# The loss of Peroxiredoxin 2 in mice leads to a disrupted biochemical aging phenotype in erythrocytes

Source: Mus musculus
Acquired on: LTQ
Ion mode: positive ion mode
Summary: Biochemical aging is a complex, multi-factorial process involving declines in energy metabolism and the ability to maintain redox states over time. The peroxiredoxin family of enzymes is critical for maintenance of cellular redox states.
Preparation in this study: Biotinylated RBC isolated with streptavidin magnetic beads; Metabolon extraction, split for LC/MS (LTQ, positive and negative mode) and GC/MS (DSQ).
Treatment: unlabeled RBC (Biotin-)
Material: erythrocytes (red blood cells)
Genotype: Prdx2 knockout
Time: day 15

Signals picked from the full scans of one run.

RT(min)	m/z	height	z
3.67	162.1	2.6e4	-
3.67	131.2	2.0e4	-
3.67	146.2	1.8e4	-
3.67	754.4	1.1e4	1
3.67	409.1	2.6e4	-
3.67	145.2	2.6e4	-
3.67	478.2	1.3e4	-
3.68	273.1	2.6e4	-
3.68	407.4	1.2e4	-
3.69	485.2	1.1e4	-
3.70	390.5	1.3e4	-
3.70	810.3	1.1e4	-
3.71	121.2	2.1e4	-
3.72	401.4	5.4e4	-
3.72	104.2	4.7e4	-
3.72	319.1	4.6e4	-
3.72	176.1	3.6e4	-
3.72	425.5	1.7e4	-
3.74	124.1	7.8e4	-
3.74	408.4	2.5e4	-
3.75	160.2	2.7e4	-
3.76	143.2	3.3e4	-
3.76	804.8	1.2e4	-
3.77	315.3	3.9e4	-
3.77	284.1	2.2e4	-
3.77	411.8	6.8e4	-
3.77	240.1	5.8e4	-
3.77	257.1	1.7e4	-
3.77	295.0	1.4e4	-
3.77	263.1	1.2e4	-
3.77	406.2	1.2e4	-
3.78	321.2	8.3e4	1
3.78	423.1	3.4e4	-
3.78	312.5	3.2e4	-
3.78	409.1	3.1e4	-
3.78	337.2	1.2e4	-
3.78	293.1	1.1e4	-
3.79	430.3	5.8e4	1
3.79	433.0	2.8e4	-
3.79	421.9	2.5e4	-
3.79	312.1	2.3e4	-
3.79	413.2	2.2e4	-
3.79	292.0	1.8e4	-
3.79	336.7	1.7e4	-
3.79	291.0	1.7e4	-
3.79	311.2	1.5e4	-
3.79	266.0	1.4e4	-
3.79	805.7	1.1e4	-
3.79	299.1	4.7e4	-
3.79	209.0	2.9e4	-
3.79	300.1	2.5e4	-
3.79	290.0	2.3e4	-
3.79	281.1	2.3e4	-
3.79	294.0	1.8e4	-
3.79	430.9	1.8e4	-
3.79	286.0	1.7e4	-
3.79	272.1	1.5e4	-
3.79	416.2	1.3e4	-
3.79	363.2	1.2e4	-
3.79	420.2	1.1e4	-
3.80	101.2	6.0e4	-
3.80	411.0	4.8e4	-
3.80	278.3	2.4e4	-
3.80	283.1	2.1e4	-
3.80	282.0	1.3e4	-
3.80	456.1	1.1e4	1
3.80	114.2	5.5e4	-
3.80	163.1	4.3e4	-
3.80	347.2	1.1e4	-
3.81	379.0	7.6e4	1
3.81	361.2	5.4e4	1
3.81	383.3	5.0e4	-
3.81	360.2	3.2e4	-
3.81	384.2	2.6e4	-
3.81	382.2	2.2e4	-
3.81	345.2	1.8e4	-
3.81	412.7	1.7e4	-
3.81	346.2	1.6e4	-
3.81	805.4	1.4e4	-
3.81	390.3	1.2e4	-
3.82	376.2	7.5e4	-
3.82	319.1	3.1e4	-
3.82	359.2	2.5e4	-
3.82	320.1	1.2e4	-
3.82	370.4	1.2e4	-
3.82	428.2	1.1e4	-
3.83	103.2	4.2e4	-
3.83	375.3	1.6e4	-
3.83	445.3	5.7e4	1
3.83	453.1	3.2e4	-
3.83	443.9	1.8e4	-
3.83	393.1	1.6e4	-
3.83	435.2	1.3e4	-
3.83	437.2	1.1e4	-
3.84	452.2	4.9e4	-
3.84	454.9	1.5e4	-
3.84	398.2	1.5e4	-
3.85	296.4	1.2e4	-
3.85	458.2	1.6e4	-
3.87	336.2	1.5e4	-
3.87	250.2	1.4e4	-
3.88	409.4	2.2e4	-
3.88	411.7	5.7e4	-
3.88	467.4	4.8e4	1
3.88	719.1	2.5e4	-
3.88	474.9	2.1e4	-
3.88	465.8	1.5e4	-
3.88	476.9	1.2e4	-
3.89	466.3	1.2e4	-
3.90	474.2	3.7e4	-
3.90	228.1	2.8e4	-
3.90	403.3	1.2e4	-
3.91	376.4	1.2e4	-
3.92	355.2	1.2e4	-
3.92	207.0	4.0e4	-
3.92	211.1	3.8e4	-
3.92	242.1	3.4e4	-
3.92	333.1	1.6e4	-
3.93	489.4	4.3e4	-
3.93	189.1	4.2e4	-
3.93	118.2	1.9e4	-
3.93	274.1	1.4e4	-
3.93	480.2	1.3e4	-
3.94	496.3	3.3e4	1
3.94	487.6	1.6e4	-
3.94	306.1	1.1e4	-
3.94	405.1	1.1e4	-
3.94	305.1	1.4e4	-
3.94	720.2	1.1e4	-
3.95	320.9	7.2e4	1
3.95	303.1	5.6e4	-
3.95	304.1	3.7e4	-
3.95	317.3	3.7e4	-
3.95	402.3	1.7e4	-
3.95	404.2	1.5e4	-
3.95	490.0	1.2e4	-
3.95	343.0	1.2e4	-
3.95	626.9	1.2e4	1
3.96	411.2	6.6e4	-
3.96	170.1	3.7e4	-
3.96	323.3	2.6e4	-
3.96	310.2	2.2e4	-
3.96	603.2	2.1e4	1
3.96	625.2	2.1e4	-
3.96	132.2	1.8e4	-
3.96	386.3	1.8e4	-
3.96	434.2	1.4e4	-
3.96	388.2	1.2e4	-
3.96	423.2	1.1e4	-
3.96	412.2	4.4e4	-
3.96	300.1	2.4e4	-
3.96	387.3	1.2e4	-
3.97	194.2	5.4e4	-
3.97	221.2	2.9e4	-
3.97	308.1	1.6e4	-
3.97	805.4	1.4e4	-
3.98	190.1	7.9e4	-
3.98	471.1	7.0e4	1
3.98	222.0	5.5e4	-
3.98	227.1	5.4e4	-
3.98	218.0	5.3e4	-
3.98	511.2	3.1e4	1
3.98	335.2	1.7e4	-
3.98	408.5	1.5e4	-
3.98	238.1	1.5e4	-
3.98	523.0	1.3e4	-
3.98	186.1	7.9e4	-
3.98	518.4	6.2e4	-
3.98	191.1	2.8e4	-
3.98	509.8	1.9e4	-
3.98	427.1	1.3e4	-
3.98	513.8	1.2e4	-
3.99	250.1	1.3e4	-
3.99	330.8	1.2e4	-
3.99	367.3	1.2e4	-
4.00	333.1	1.4e4	-
4.00	359.3	1.1e4	-
4.01	534.0	1.4e4	-
4.01	524.5	1.2e4	-
4.01	346.3	1.1e4	-
4.02	533.3	3.5e4	-
4.02	520.3	1.7e4	-
4.02	536.0	1.1e4	-
4.03	540.5	4.2e4	1
4.03	811.0	3.3e4	-
4.03	332.2	1.2e4	-
4.03	122.2	1.2e4	-
4.04	410.8	5.2e4	-
4.04	475.7	2.3e4	1
4.04	496.0	1.1e4	-
4.04	409.3	1.9e4	-
4.04	413.4	1.7e4	-
4.05	426.0	2.9e4	-
4.05	453.3	1.1e4	-
4.05	305.2	1.1e4	-
4.06	562.4	4.4e4	1
4.06	555.3	3.7e4	-
4.06	233.0	1.4e4	-
4.06	546.7	1.3e4	-
4.07	254.1	2.6e4	-
